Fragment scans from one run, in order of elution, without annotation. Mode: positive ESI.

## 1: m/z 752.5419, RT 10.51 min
main peaks: [184.0697, 185.0729, 277.2094, 361.2668, 362.2684, 615.4852]
other peaks: [307.2922, 339.2802, 392.2843, 612.5300]

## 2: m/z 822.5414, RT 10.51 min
main peaks: [184.0694, 185.0733]
other peaks: [124.9971, 186.0730, 603.5203, 637.4665, 638.4679, 641.4959, 761.4523, 822.5424]

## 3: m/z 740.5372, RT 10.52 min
main peaks: [184.0694, 603.5230]
other peaks: [146.9788, 279.2636, 535.4932, 537.5095, 681.4636, 682.4694, 683.4813, 684.4907]

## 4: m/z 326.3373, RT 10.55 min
main peaks: [284.2896, 326.3368]
other peaks: [109.0979, 122.1129, 162.1447, 167.1385, 173.0098, 176.1166, 211.1507, 285.3244]

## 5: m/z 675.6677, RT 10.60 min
main peaks: [303.3018, 321.3110, 338.3380, 339.3418]
other peaks: [111.1143, 114.0889, 135.1149, 149.1283, 167.1420, 322.3135]

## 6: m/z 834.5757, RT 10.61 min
main peaks: [146.9784, 184.0679, 651.5149, 652.5217, 775.5013, 834.5771]
other peaks: [124.9961, 630.5336, 650.5007, 655.4688]

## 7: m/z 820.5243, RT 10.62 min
main peaks: [184.0687, 637.4608]
other peaks: [146.9780, 185.0722, 633.5687, 638.4637, 761.4511, 762.4539, 817.5609, 820.5220]

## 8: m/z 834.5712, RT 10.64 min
main peaks: [146.9776, 184.0676, 651.5132, 834.5721]
other peaks: [185.0706, 629.5300, 652.5117, 775.5004, 776.5031, 779.4540]

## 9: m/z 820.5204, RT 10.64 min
main peaks: [184.0676]
other peaks: [124.9970, 185.0698, 603.5144, 637.4584, 638.4641, 761.4482, 762.4556, 817.5495, 820.5186]

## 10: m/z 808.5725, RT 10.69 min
main peaks: [146.9796, 184.0712, 625.5089, 749.4990, 808.5718]
other peaks: [185.0750, 603.5233, 604.5329, 626.5089, 750.5040]

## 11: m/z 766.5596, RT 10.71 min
main peaks: [146.9795, 184.0712, 707.4894, 766.5629]
other peaks: [185.0742, 186.0738, 627.5243, 629.5387, 708.4952, 709.4984]

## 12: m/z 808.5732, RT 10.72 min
main peaks: [146.9799, 184.0714, 625.5082, 749.5000, 808.5734]
other peaks: [603.5272, 604.5286, 626.5123, 750.5003, 751.5031]

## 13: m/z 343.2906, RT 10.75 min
main peaks: [125.0012, 184.0755, 264.2716, 265.2742]
other peaks: [95.0929, 98.9845, 166.0641, 185.0796, 186.0818, 256.2654]

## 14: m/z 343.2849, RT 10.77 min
main peaks: [124.9988, 184.0725, 264.2667, 265.2715]
other peaks: [98.9826, 126.0028, 166.0616, 185.0768, 186.0747, 266.2723]

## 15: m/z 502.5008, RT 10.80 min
main peaks: [184.0763, 264.2718, 335.9704]
other peaks: [92.0625, 196.0070, 249.2624, 305.9580, 341.3109, 393.0025, 410.8707]

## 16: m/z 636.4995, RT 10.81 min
main peaks: [184.0742, 636.5005]
other peaks: [104.1074, 125.0032, 184.1074, 185.0765, 199.0325, 258.1124, 618.4840, 619.4973]

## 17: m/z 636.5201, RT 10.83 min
main peaks: [104.1113, 184.0809, 636.5145]
other peaks: [105.1141, 125.0041, 172.0710, 181.0374, 258.1202, 453.4472, 618.5106]

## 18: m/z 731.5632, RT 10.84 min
main peaks: [184.0810, 337.2867, 339.3020]
other peaks: [338.2896, 340.3064, 392.3054, 520.5290, 521.2840, 523.2772, 587.5591]

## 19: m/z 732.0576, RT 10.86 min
main peaks: [184.0792, 337.2834]
other peaks: [125.0025, 185.0820, 294.3244, 338.2871, 339.2986, 340.3047, 521.2789, 523.2802]

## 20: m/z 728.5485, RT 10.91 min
main peaks: [184.0709, 337.2696, 339.2843, 340.2890, 392.2901, 542.4814, 543.4856, 666.4734, 667.4763, 725.5446]

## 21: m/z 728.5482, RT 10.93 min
main peaks: [146.9789, 184.0699, 337.2690, 339.2845, 392.2851, 542.4851, 543.4850, 666.4730, 667.4753, 725.5435]

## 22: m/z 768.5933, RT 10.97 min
main peaks: [146.9835, 184.0754, 279.2733, 361.2782, 629.5554, 707.5032, 708.5072, 709.5201, 766.5750, 768.5934]

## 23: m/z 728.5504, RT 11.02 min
main peaks: [184.0711, 337.2697, 339.2855]
other peaks: [185.0736, 307.2963, 338.2729, 340.2897, 390.2742, 392.2880, 542.4875]

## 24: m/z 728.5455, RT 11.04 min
main peaks: [184.0698, 337.2664, 339.2824]
other peaks: [146.9789, 185.0733, 338.2701, 340.2867, 392.2835, 542.4807, 543.4800]

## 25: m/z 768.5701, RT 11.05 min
main peaks: [146.9792, 184.0689, 361.2667, 563.5259, 709.4998, 768.5734]
other peaks: [629.5370, 707.4875, 710.5034, 766.5601]

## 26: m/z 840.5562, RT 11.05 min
main peaks: [184.0700]
other peaks: [146.9784, 185.0736, 569.4057, 655.5514, 656.5513, 657.4916, 693.3961, 752.4645, 753.4714]

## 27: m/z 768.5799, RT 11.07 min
main peaks: [146.9794, 184.0726, 361.2714, 563.5331, 585.5143, 707.4910, 709.5070, 710.5074, 766.5640, 768.5812]

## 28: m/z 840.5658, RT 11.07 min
main peaks: [184.0720]
other peaks: [146.9806, 185.0748, 569.4097, 655.5609, 657.5056, 693.4016, 752.4818, 753.4781, 840.5631]

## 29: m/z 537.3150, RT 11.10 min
main peaks: [537.3153]
other peaks: [109.1025, 111.0567, 155.0371, 170.9830, 202.0505, 264.2732, 282.2815, 422.7864, 506.3711]

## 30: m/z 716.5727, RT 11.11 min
main peaks: [184.0755, 264.2715, 518.4971]
other peaks: [252.2705, 265.2748, 282.2815, 506.4963, 519.5007, 536.5073, 537.5121]

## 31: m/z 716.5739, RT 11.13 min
main peaks: [184.0755, 252.2713, 264.2715, 265.2751, 518.4989]
other peaks: [282.2819, 506.4980, 519.5009, 536.5092, 698.5618]

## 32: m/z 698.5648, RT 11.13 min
main peaks: [184.0754, 264.2710, 339.2897]
other peaks: [252.2717, 265.2518, 265.2746, 266.2848, 279.2742, 337.2803, 364.2617]

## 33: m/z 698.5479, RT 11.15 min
main peaks: [184.0708, 264.2638]
other peaks: [185.0749, 252.2724, 265.2717, 279.2654, 313.2681, 339.2859, 364.2606, 518.4949]

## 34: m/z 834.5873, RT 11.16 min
main peaks: [146.9804, 184.0717, 651.5247, 775.5148, 834.5905]
other peaks: [629.5395, 630.5508, 652.5292, 776.5189, 777.5178]

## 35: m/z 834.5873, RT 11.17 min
main peaks: [146.9799, 184.0708, 651.5248, 775.5117, 834.5884]
other peaks: [185.0745, 629.5458, 630.5445, 652.5273, 776.5182]

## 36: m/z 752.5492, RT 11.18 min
main peaks: [184.0711, 185.0742]
other peaks: [186.0751, 203.1786, 307.2942, 361.2690, 362.2726, 363.2831, 392.2890, 749.5967]

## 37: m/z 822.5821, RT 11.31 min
main peaks: [184.0777]
other peaks: [146.9865, 185.0791, 633.5953, 634.5977, 639.5107, 640.5073, 763.5084, 764.5125, 822.5837]

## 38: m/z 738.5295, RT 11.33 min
main peaks: [184.0784, 185.0833, 311.2664, 597.5019, 598.5098, 683.5132]
other peaks: [109.1032, 146.9867, 556.5260, 680.5159]

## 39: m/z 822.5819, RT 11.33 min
main peaks: [184.0777, 639.5112, 763.5071]
other peaks: [146.9839, 185.0802, 634.6066, 640.5164, 738.5612, 764.5145, 822.5870]

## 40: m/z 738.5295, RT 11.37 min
main peaks: [146.9837, 184.0793, 311.2668, 597.5061, 598.5068]
other peaks: [185.0803, 330.2851, 556.5196, 680.5197, 735.5911]

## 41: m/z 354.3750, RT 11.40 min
main peaks: [184.0750, 264.2707, 284.2964, 354.3756]
other peaks: [98.9835, 116.1090, 125.0010, 144.1381, 265.2729, 285.3003]

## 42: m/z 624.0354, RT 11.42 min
main peaks: [622.0313]
other peaks: [289.9442, 331.9563, 393.9717, 455.9892, 475.9939, 477.9910, 540.0070, 558.0184, 624.0357]

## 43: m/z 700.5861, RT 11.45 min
main peaks: [184.0771, 264.2739, 265.2776, 282.2839, 339.2957]
other peaks: [185.0793, 252.2730, 502.5069, 520.5185, 682.5720]

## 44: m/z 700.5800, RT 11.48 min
main peaks: [184.0757, 264.2719, 265.2762]
other peaks: [252.2731, 266.2834, 282.2831, 339.2939, 502.5044, 520.5150, 682.5682]

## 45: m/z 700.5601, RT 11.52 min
main peaks: [184.0705, 264.2647, 265.2677, 520.5002]
other peaks: [252.2657, 256.2582, 282.2751, 339.2848, 521.5038, 682.5507]

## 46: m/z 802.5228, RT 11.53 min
main peaks: [184.0707, 619.4582]
other peaks: [124.9976, 146.9786, 185.0745, 620.4625, 743.4495, 744.4506, 800.5882, 802.5196]

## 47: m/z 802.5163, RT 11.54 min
main peaks: [146.9778, 184.0688, 619.4547, 743.4422]
other peaks: [185.0719, 597.4719, 620.4569, 621.4634, 744.4440, 802.5147]

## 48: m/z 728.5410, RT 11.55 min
main peaks: [184.0685, 337.2655, 339.2810]
other peaks: [263.2305, 307.2905, 338.2685, 340.2834, 390.2675, 392.2834, 587.5237]

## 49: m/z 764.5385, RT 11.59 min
main peaks: [184.0777, 623.5165]
other peaks: [146.9851, 185.0810, 337.2815, 339.2969, 577.5305, 624.5208, 709.5304, 761.6033]

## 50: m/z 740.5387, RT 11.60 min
main peaks: [184.0777, 597.4991, 599.5161, 600.5222, 601.5280]
other peaks: [121.1027, 263.2439, 313.2799, 598.5060, 603.5447]

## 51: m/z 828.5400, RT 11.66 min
main peaks: [146.9799, 184.0707, 645.4751, 646.4796, 769.4653, 828.5376]
other peaks: [185.0734, 337.2698, 623.4929, 770.4683]

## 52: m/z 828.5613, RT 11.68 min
main peaks: [146.9834, 184.0756, 645.4926, 646.4954, 769.4859, 770.4883, 828.5618]
other peaks: [185.0783, 623.5138, 647.5010]

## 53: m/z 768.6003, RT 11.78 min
main peaks: [184.0783]
other peaks: [146.9858, 185.0820, 563.5558, 583.4813, 624.5235, 709.5310, 710.5359, 766.5526, 768.6048]

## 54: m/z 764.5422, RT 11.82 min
main peaks: [146.9853, 184.0782, 185.0813, 623.5185]
other peaks: [561.5046, 583.4840, 624.5204, 625.5246, 707.4752, 709.5300]

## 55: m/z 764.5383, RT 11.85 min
main peaks: [146.9846, 184.0773, 623.5143]
other peaks: [185.0798, 561.4951, 577.5298, 583.4813, 624.5189, 707.4764, 709.5290]

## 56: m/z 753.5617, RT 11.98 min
main peaks: [146.9775, 184.0689]
other peaks: [185.0711, 361.2630, 363.2798, 392.2836, 570.5066, 571.4539, 694.4971, 695.4429]

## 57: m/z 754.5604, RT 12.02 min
main peaks: [146.9858, 184.0784, 363.2997, 549.5020, 571.4872, 695.4818, 754.5576]
other peaks: [361.2852, 572.4894, 696.4865]

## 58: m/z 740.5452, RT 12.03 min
main peaks: [184.0789, 313.2829, 599.5208, 600.5225]
other peaks: [203.1879, 239.2433, 314.2864, 330.2880, 601.5309, 603.5511]

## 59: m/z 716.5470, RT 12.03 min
main peaks: [184.0789, 575.5201, 576.5221, 577.5336]
other peaks: [121.1025, 185.0811, 239.2441, 306.2897, 339.3014, 578.5356]

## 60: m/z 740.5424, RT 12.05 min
main peaks: [184.0783, 203.1837, 313.2820, 599.5200, 600.5220]
other peaks: [239.2424, 314.2861, 330.2878, 601.5253, 603.5463]

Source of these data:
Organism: Homo sapiens
MS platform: maXis
Study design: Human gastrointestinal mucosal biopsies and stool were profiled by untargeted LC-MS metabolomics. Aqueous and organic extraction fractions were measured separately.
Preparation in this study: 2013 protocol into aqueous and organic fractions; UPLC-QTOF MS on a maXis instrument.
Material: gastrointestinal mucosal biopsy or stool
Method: organic extract, maXis
Data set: Human dataset
MassIVE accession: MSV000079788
